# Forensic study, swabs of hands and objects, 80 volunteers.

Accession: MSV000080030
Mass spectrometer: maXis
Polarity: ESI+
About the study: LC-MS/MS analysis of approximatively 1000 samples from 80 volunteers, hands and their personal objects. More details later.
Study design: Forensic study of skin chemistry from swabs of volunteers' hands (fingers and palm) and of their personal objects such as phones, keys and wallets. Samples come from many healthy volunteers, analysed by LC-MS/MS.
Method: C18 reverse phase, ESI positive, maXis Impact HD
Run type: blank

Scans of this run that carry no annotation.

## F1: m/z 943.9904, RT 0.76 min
m/z=943.9816 | intensity=100;
m/z=809.5031 | intensity=58;
m/z=579.2297 | intensity=46;
m/z=269.9560 | intensity=38;
m/z=323.1154 | intensity=35;
m/z=403.9167 | intensity=32;
m/z=771.2404 | intensity=32;
m/z=240.9158 | intensity=31;
m/z=322.9617 | intensity=29;
m/z=721.6289 | intensity=28;
m/z=214.9218 | intensity=27;
m/z=873.6650 | intensity=27;
m/z=823.9442 | intensity=26;
m/z=425.1556 | intensity=26;
m/z=568.5577 | intensity=25;
m/z=177.1175 | intensity=24;
m/z=539.4802 | intensity=24;
m/z=360.9535 | intensity=23

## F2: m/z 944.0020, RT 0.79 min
m/z=944.0027 | intensity=100;
m/z=804.7631 | intensity=25;
m/z=926.2193 | intensity=25;
m/z=786.3447 | intensity=20;
m/z=926.8788 | intensity=16;
m/z=371.2258 | intensity=15;
m/z=696.5375 | intensity=15;
m/z=927.3207 | intensity=14;
m/z=875.5562 | intensity=13;
m/z=779.6974 | intensity=12;
m/z=880.5631 | intensity=11;
m/z=539.6500 | intensity=10;
m/z=849.6692 | intensity=10;
m/z=888.9001 | intensity=8

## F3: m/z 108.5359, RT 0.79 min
m/z=87.0074 | intensity=100;
m/z=95.0098 | intensity=95;
m/z=98.0146 | intensity=88;
m/z=99.0109 | intensity=70;
m/z=90.9458 | intensity=47

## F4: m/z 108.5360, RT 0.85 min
m/z=87.0053 | intensity=100;
m/z=106.0339 | intensity=99;
m/z=99.0113 | intensity=50;
m/z=86.0075 | intensity=44;
m/z=81.0668 | intensity=34;
m/z=98.0166 | intensity=9

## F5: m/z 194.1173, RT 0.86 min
m/z=194.1172 | intensity=100;
m/z=115.9785 | intensity=53;
m/z=109.0961 | intensity=41;
m/z=135.0392 | intensity=39;
m/z=88.9532 | intensity=38;
m/z=151.0943 | intensity=37;
m/z=140.9987 | intensity=34;
m/z=183.0230 | intensity=33;
m/z=89.0657 | intensity=31;
m/z=163.0406 | intensity=31;
m/z=168.0355 | intensity=23

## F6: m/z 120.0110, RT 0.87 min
m/z=120.0112 | intensity=100;
m/z=97.0331 | intensity=50;
m/z=106.0346 | intensity=49;
m/z=84.9606 | intensity=41;
m/z=97.0997 | intensity=9

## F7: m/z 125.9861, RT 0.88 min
m/z=84.9597 | intensity=100;
m/z=125.9861 | intensity=49;
m/z=102.9660 | intensity=43

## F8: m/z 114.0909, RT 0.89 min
m/z=114.0884 | intensity=100;
m/z=83.0150 | intensity=35;
m/z=100.0244 | intensity=31

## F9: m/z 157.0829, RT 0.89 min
m/z=157.0792 | intensity=100;
m/z=143.9886 | intensity=35;
m/z=132.9727 | intensity=33;
m/z=124.9974 | intensity=28;
m/z=96.9959 | intensity=10

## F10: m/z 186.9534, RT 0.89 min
m/z=181.9510 | intensity=100;
m/z=146.9351 | intensity=68;
m/z=123.0823 | intensity=61;
m/z=159.0096 | intensity=61;
m/z=159.9611 | intensity=51;
m/z=142.9671 | intensity=48;
m/z=145.9512 | intensity=48;
m/z=181.1293 | intensity=48;
m/z=181.9757 | intensity=38;
m/z=177.0247 | intensity=37;
m/z=88.9513 | intensity=36;
m/z=129.0186 | intensity=33;
m/z=163.9480 | intensity=29;
m/z=146.0713 | intensity=26;
m/z=165.1184 | intensity=17;
m/z=182.0937 | intensity=14

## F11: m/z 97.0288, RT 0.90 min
m/z=87.0029 | intensity=100;
m/z=79.6928 | intensity=32

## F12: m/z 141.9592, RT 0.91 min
m/z=97.9688 | intensity=100;
m/z=131.9752 | intensity=94;
m/z=115.9656 | intensity=70;
m/z=111.0378 | intensity=52;
m/z=80.9291 | intensity=50;
m/z=98.9596 | intensity=46;
m/z=89.9289 | intensity=5

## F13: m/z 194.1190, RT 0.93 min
m/z=194.1154 | intensity=100;
m/z=134.0199 | intensity=55;
m/z=136.0527 | intensity=54;
m/z=124.9639 | intensity=54;
m/z=169.9891 | intensity=52;
m/z=105.0726 | intensity=48;
m/z=172.9644 | intensity=42;
m/z=136.0736 | intensity=41;
m/z=135.0437 | intensity=39;
m/z=98.0598 | intensity=33;
m/z=103.0286 | intensity=33;
m/z=153.9443 | intensity=16;
m/z=110.0616 | intensity=9

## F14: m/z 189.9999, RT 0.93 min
m/z=125.9826 | intensity=100;
m/z=138.0284 | intensity=58;
m/z=98.9536 | intensity=50;
m/z=143.9921 | intensity=49;
m/z=147.9681 | intensity=48;
m/z=171.9958 | intensity=44;
m/z=84.9568 | intensity=31;
m/z=180.0125 | intensity=31;
m/z=155.1156 | intensity=28;
m/z=167.9812 | intensity=28;
m/z=168.8609 | intensity=16

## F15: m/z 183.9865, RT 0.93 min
m/z=159.9690 | intensity=100;
m/z=113.9645 | intensity=52;
m/z=141.9591 | intensity=50;
m/z=97.9711 | intensity=38;
m/z=126.9674 | intensity=35;
m/z=131.9762 | intensity=34;
m/z=136.9539 | intensity=34;
m/z=162.0131 | intensity=33;
m/z=170.0461 | intensity=30;
m/z=165.9545 | intensity=30;
m/z=114.9573 | intensity=29;
m/z=161.9406 | intensity=29;
m/z=125.0617 | intensity=27;
m/z=143.9571 | intensity=26;
m/z=160.0112 | intensity=26;
m/z=142.9589 | intensity=24;
m/z=144.9944 | intensity=23;
m/z=143.9944 | intensity=23

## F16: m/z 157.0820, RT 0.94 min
m/z=157.0826 | intensity=100;
m/z=133.0437 | intensity=35;
m/z=88.0759 | intensity=31;
m/z=129.0839 | intensity=29;
m/z=129.0623 | intensity=24;
m/z=114.9189 | intensity=24;
m/z=139.0673 | intensity=8;
m/z=116.0683 | intensity=7

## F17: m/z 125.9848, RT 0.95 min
m/z=84.9595 | intensity=100;
m/z=118.0122 | intensity=45;
m/z=102.0321 | intensity=38;
m/z=124.0388 | intensity=38;
m/z=113.0300 | intensity=37;
m/z=109.0357 | intensity=36;
m/z=115.0258 | intensity=36;
m/z=117.0188 | intensity=35;
m/z=97.0055 | intensity=30;
m/z=99.0820 | intensity=29;
m/z=93.0218 | intensity=26;
m/z=99.0033 | intensity=26;
m/z=109.1000 | intensity=26;
m/z=80.9897 | intensity=24;
m/z=118.9999 | intensity=24;
m/z=102.9693 | intensity=23;
m/z=105.0345 | intensity=23;
m/z=81.0398 | intensity=21

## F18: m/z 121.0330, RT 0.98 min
m/z=88.0247 | intensity=100;
m/z=79.0144 | intensity=78;
m/z=115.0446 | intensity=78;
m/z=111.0374 | intensity=76;
m/z=84.9592 | intensity=67;
m/z=96.9957 | intensity=67;
m/z=102.0322 | intensity=54;
m/z=102.9681 | intensity=53;
m/z=92.0429 | intensity=40;
m/z=79.1010 | intensity=26;
m/z=118.1181 | intensity=20

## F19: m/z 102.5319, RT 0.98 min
m/z=97.0288 | intensity=100;
m/z=88.0227 | intensity=87;
m/z=79.0168 | intensity=25;
m/z=84.9632 | intensity=24;
m/z=91.0292 | intensity=23;
m/z=87.9621 | intensity=11;
m/z=88.1207 | intensity=5

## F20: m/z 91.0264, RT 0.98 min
m/z=88.0232 | intensity=100;
m/z=81.5219 | intensity=43;
m/z=79.0171 | intensity=31;
m/z=89.5220 | intensity=30;
m/z=79.8222 | intensity=14;
m/z=88.5897 | intensity=10;
m/z=88.7394 | intensity=8

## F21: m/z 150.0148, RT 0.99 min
m/z=150.0149 | intensity=100;
m/z=139.0086 | intensity=58;
m/z=104.0521 | intensity=55;
m/z=88.0087 | intensity=47;
m/z=122.0148 | intensity=35;
m/z=131.9361 | intensity=32

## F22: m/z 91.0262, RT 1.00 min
m/z=88.0237 | intensity=100;
m/z=79.0205 | intensity=66;
m/z=86.5214 | intensity=56;
m/z=80.1476 | intensity=11

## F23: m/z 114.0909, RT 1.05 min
m/z=114.0925 | intensity=100;
m/z=97.0271 | intensity=29;
m/z=103.0266 | intensity=23;
m/z=97.0643 | intensity=14

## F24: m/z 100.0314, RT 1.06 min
m/z=97.0265 | intensity=100;
m/z=88.0218 | intensity=59;
m/z=79.0198 | intensity=34;
m/z=94.0679 | intensity=5

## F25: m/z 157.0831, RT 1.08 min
m/z=157.0828 | intensity=100;
m/z=106.9948 | intensity=52;
m/z=145.0112 | intensity=42;
m/z=127.0212 | intensity=37;
m/z=146.0399 | intensity=35;
m/z=125.0027 | intensity=33;
m/z=107.0275 | intensity=29

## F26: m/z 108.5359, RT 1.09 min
m/z=96.0094 | intensity=100;
m/z=87.0046 | intensity=89;
m/z=106.0325 | intensity=85;
m/z=86.0063 | intensity=74;
m/z=90.9459 | intensity=65;
m/z=87.0845 | intensity=19

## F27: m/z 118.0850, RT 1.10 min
m/z=118.0883 | intensity=100;
m/z=88.0238 | intensity=40;
m/z=99.9508 | intensity=31;
m/z=113.9706 | intensity=25

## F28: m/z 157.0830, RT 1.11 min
m/z=157.0850 | intensity=100;
m/z=139.1143 | intensity=59;
m/z=117.9758 | intensity=51;
m/z=107.0030 | intensity=46;
m/z=97.9930 | intensity=42;
m/z=148.0480 | intensity=42;
m/z=139.0393 | intensity=40;
m/z=116.9761 | intensity=28;
m/z=90.0439 | intensity=23

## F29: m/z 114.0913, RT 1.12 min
m/z=114.0893 | intensity=100;
m/z=111.5367 | intensity=47;
m/z=90.9439 | intensity=29

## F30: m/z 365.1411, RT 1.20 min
m/z=257.8875 | intensity=100;
m/z=323.0185 | intensity=93;
m/z=80.9434 | intensity=87;
m/z=117.0879 | intensity=87;
m/z=151.0991 | intensity=87;
m/z=232.0809 | intensity=87;
m/z=251.9903 | intensity=79;
m/z=294.0076 | intensity=69;
m/z=339.2045 | intensity=69;
m/z=300.1888 | intensity=66;
m/z=239.2399 | intensity=64;
m/z=302.1690 | intensity=60;
m/z=305.1272 | intensity=58;
m/z=359.0746 | intensity=58;
m/z=189.0283 | intensity=57;
m/z=324.9471 | intensity=54;
m/z=227.0541 | intensity=49;
m/z=254.8606 | intensity=49
